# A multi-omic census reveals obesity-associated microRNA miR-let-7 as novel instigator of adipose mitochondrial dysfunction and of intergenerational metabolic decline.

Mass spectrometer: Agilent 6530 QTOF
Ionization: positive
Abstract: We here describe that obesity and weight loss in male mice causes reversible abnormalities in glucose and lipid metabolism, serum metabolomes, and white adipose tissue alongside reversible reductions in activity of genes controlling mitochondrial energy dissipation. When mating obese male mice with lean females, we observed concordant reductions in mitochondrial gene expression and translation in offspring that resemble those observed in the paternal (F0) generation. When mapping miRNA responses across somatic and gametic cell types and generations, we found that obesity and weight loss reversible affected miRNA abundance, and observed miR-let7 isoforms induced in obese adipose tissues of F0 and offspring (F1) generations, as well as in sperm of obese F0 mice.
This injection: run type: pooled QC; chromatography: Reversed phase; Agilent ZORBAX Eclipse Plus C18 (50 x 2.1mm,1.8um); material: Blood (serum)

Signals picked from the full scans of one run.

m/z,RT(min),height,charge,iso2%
373.274,6.12,3.7e3,-,-
195.174,6.12,3.6e3,-,-
355.262,6.12,1.8e3,-,-
177.164,6.13,1.8e3,-,-
233.153,6.13,2.6e3,-,-
366.243,6.13,1.1e3,-,-
130.159,6.13,1.0e3,-,-
239.162,6.13,9.9e2,-,-
198.183,6.14,1.1e3,-,-
409.232,6.15,8.9e2,-,-
247.136,6.15,1.3e3,-,-
219.139,6.15,8.9e2,-,-
342.373,6.16,3.5e3,-,-
247.133,6.16,1.4e3,-,-
343.372,6.16,8.9e2,-,-
305.161,6.17,1.2e3,-,-
318.173,6.17,8.9e2,-,-
140.068,6.18,2.8e3,-,-
255.160,6.18,3.6e3,-,-
272.185,6.18,2.0e3,-,-
167.111,6.19,1.1e3,-,-
156.044,6.20,8.7e2,-,-
409.225,6.21,1.7e3,1,-
130.159,6.21,1.1e3,-,-
276.160,6.21,2.1e3,-,-
182.980,6.21,1.1e3,-,-
342.373,6.23,4.7e3,1,-
495.202,6.23,1.1e3,-,-
487.174,6.24,1.3e3,-,-
157.121,6.24,9.0e2,-,-
188.073,6.24,2.4e3,-,-
409.229,6.24,1.0e3,-,-
288.101,6.25,1.2e3,-,-
241.183,6.25,1.1e3,-,-
261.148,6.25,2.4e3,-,-
353.223,6.25,8.6e2,-,-
479.226,6.26,2.4e3,1,-
205.147,6.28,1.0e3,-,-
391.211,6.28,9.3e2,-,-
330.337,6.28,1.4e3,-,-
223.989,6.28,1.1e3,-,-
227.129,6.29,2.6e3,-,-
195.175,6.29,2.0e3,-,-
262.147,6.29,1.0e3,-,-
480.234,6.29,8.4e2,-,-
130.161,6.29,1.4e3,-,-
279.157,6.30,1.7e3,-,-
558.419,6.30,9.9e2,-,-
106.088,6.30,9.1e2,-,-
393.308,6.30,4.5e3,1,-
323.189,6.30,8.3e2,-,-
279.159,6.31,1.9e3,-,-
118.087,6.31,1.5e3,-,-
241.180,6.31,1.3e3,-,-
249.113,6.32,1.4e3,-,-
266.230,6.32,1.0e3,-,-
217.111,6.32,8.5e2,-,-
271.188,6.32,4.9e3,-,-
249.206,6.32,4.3e3,1,-
304.176,6.32,2.0e3,-,-
309.133,6.33,2.7e3,1,-
524.366,6.34,8.8e2,-,-
342.372,6.34,3.2e3,1,-
106.086,6.34,9.6e2,-,-
172.170,6.35,1.6e3,-,-
182.975,6.35,8.6e2,-,-
191.070,6.36,1.3e3,-,-
351.211,6.36,9.3e2,-,-
943.991,6.36,2.9e3,-,-
118.087,6.36,1.6e3,-,-
264.267,6.36,1.3e3,-,-
367.211,6.37,2.2e3,-,-
402.241,6.37,2.1e3,-,-
424.234,6.37,1.6e3,-,-
418.280,6.37,1.1e3,-,-
959.962,6.37,8.9e2,-,-
439.210,6.37,2.0e3,-,-
423.235,6.38,4.9e3,1,-
402.359,6.39,4.2e3,-,-
269.175,6.39,1.9e3,-,-
487.168,6.39,1.5e3,1,-
182.980,6.39,1.1e3,-,-
222.184,6.40,1.5e3,-,-
493.245,6.40,9.3e2,1,-
311.187,6.40,3.5e3,-,-
245.078,6.40,2.1e3,-,-
178.117,6.40,9.2e2,-,-
614.441,6.40,8.3e2,-,-
503.140,6.41,1.1e3,-,-
178.121,6.41,1.0e3,-,-
332.331,6.41,4.7e3,1,-
457.158,6.42,5.2e3,1,-
473.132,6.42,2.9e3,-,-
452.205,6.42,1.4e3,-,-
137.133,6.42,1.1e3,-,-
605.224,6.42,9.1e2,-,-
136.054,6.42,8.8e2,-,-
526.398,6.43,9.6e2,-,-
482.367,6.43,9.3e2,-,-
221.151,6.44,1.2e3,-,-
485.186,6.44,8.8e2,-,-
438.338,6.44,8.3e2,-,-
425.149,6.45,3.8e3,-,-
421.319,6.45,1.2e3,-,-
399.202,6.45,1.1e3,1,-
199.167,6.45,9.3e2,-,-
469.313,6.45,8.3e2,-,-
217.122,6.45,4.7e3,-,-
394.314,6.45,8.3e2,-,-
279.099,6.46,1.1e3,-,-
263.079,6.46,9.3e2,-,-
443.300,6.46,8.6e2,-,-
121.140,6.47,3.0e3,-,-
382.272,6.48,3.3e3,-,-
100.156,6.48,1.3e3,-,-
383.268,6.48,9.7e2,-,-
487.173,6.48,8.3e2,-,-
106.086,6.50,9.6e2,-,-
158.966,6.50,9.0e2,-,-
511.103,6.50,8.5e2,-,-
494.322,6.51,1.3e3,-,-
297.239,6.51,9.7e2,-,-
337.235,6.52,9.9e2,-,-
358.367,6.52,9.4e2,-,-
507.256,6.52,1.3e3,-,-
518.327,6.52,1.1e3,-,-
335.217,6.52,9.2e2,-,-
223.990,6.52,8.6e2,-,-
512.339,6.52,8.5e2,-,-
487.179,6.53,1.3e3,-,-
267.161,6.53,1.1e3,-,-
136.050,6.53,1.1e3,-,-
298.346,6.53,8.5e2,-,-
295.192,6.53,2.5e3,-,-
508.264,6.53,1.1e3,-,-
480.234,6.54,5.3e3,1,-
360.339,6.54,2.4e3,-,-
122.092,6.54,1.5e3,-,-
362.337,6.54,1.0e3,-,-
145.112,6.54,8.3e2,-,-
283.191,6.55,1.4e3,-,-
361.340,6.55,1.2e3,-,-
333.205,6.55,8.8e2,-,-
305.174,6.55,3.0e3,-,-
487.173,6.55,1.2e3,-,-
471.176,6.56,2.0e3,1,-
332.330,6.56,9.1e2,-,-
227.127,6.56,2.3e3,-,-
319.224,6.57,9.0e2,-,-
351.211,6.58,1.1e3,-,-
516.307,6.59,2.4e3,1,15
331.221,6.59,9.8e2,-,-
90.509,6.60,1.0e3,-,-
331.224,6.60,9.6e2,-,-
395.258,6.60,1.1e3,-,-
342.373,6.60,1.0e3,-,-
288.256,6.61,1.0e3,-,-
136.050,6.61,9.6e2,-,-
158.154,6.61,1.3e3,-,-
487.174,6.61,8.4e2,-,-
209.190,6.62,4.7e3,1,-
191.180,6.62,1.7e3,-,-
135.114,6.62,9.1e2,-,-
307.241,6.62,8.4e2,-,-
457.270,6.63,2.0e3,-,-
312.361,6.63,1.4e3,-,-
503.311,6.63,1.1e3,-,-
329.230,6.63,1.1e3,-,-
806.467,6.63,9.0e2,1,-
335.219,6.63,8.7e2,-,-
417.298,6.63,9.0e2,-,-
269.210,6.65,9.4e2,-,-
333.204,6.66,1.0e3,-,-
145.079,6.66,1.5e3,-,-
340.363,6.67,1.2e3,-,-
544.339,6.67,2.2e3,-,-
293.174,6.68,1.1e3,-,-
521.333,6.68,2.3e3,-,-
542.324,6.68,2.2e3,-,-
468.420,6.68,1.6e3,-,-
122.093,6.68,1.4e3,-,-
568.340,6.69,4.2e3,1,-
590.321,6.69,1.4e3,-,-
191.179,6.69,4.4e3,1,-
353.213,6.69,3.8e3,-,-
297.242,6.69,2.1e3,-,-
502.293,6.69,1.8e3,-,-
135.117,6.70,1.3e3,-,-
285.203,6.70,1.1e3,-,-
478.296,6.71,1.4e3,-,-
253.216,6.71,1.2e3,-,-
422.324,6.71,8.8e2,-,-
486.430,6.71,8.5e2,-,-
323.166,6.71,1.5e3,-,-
340.358,6.71,1.4e3,-,-
331.205,6.71,8.8e2,-,-
381.264,6.72,2.5e3,-,-
170.097,6.72,2.1e3,-,-
151.098,6.72,8.4e2,-,-
337.105,6.72,2.7e3,-,-
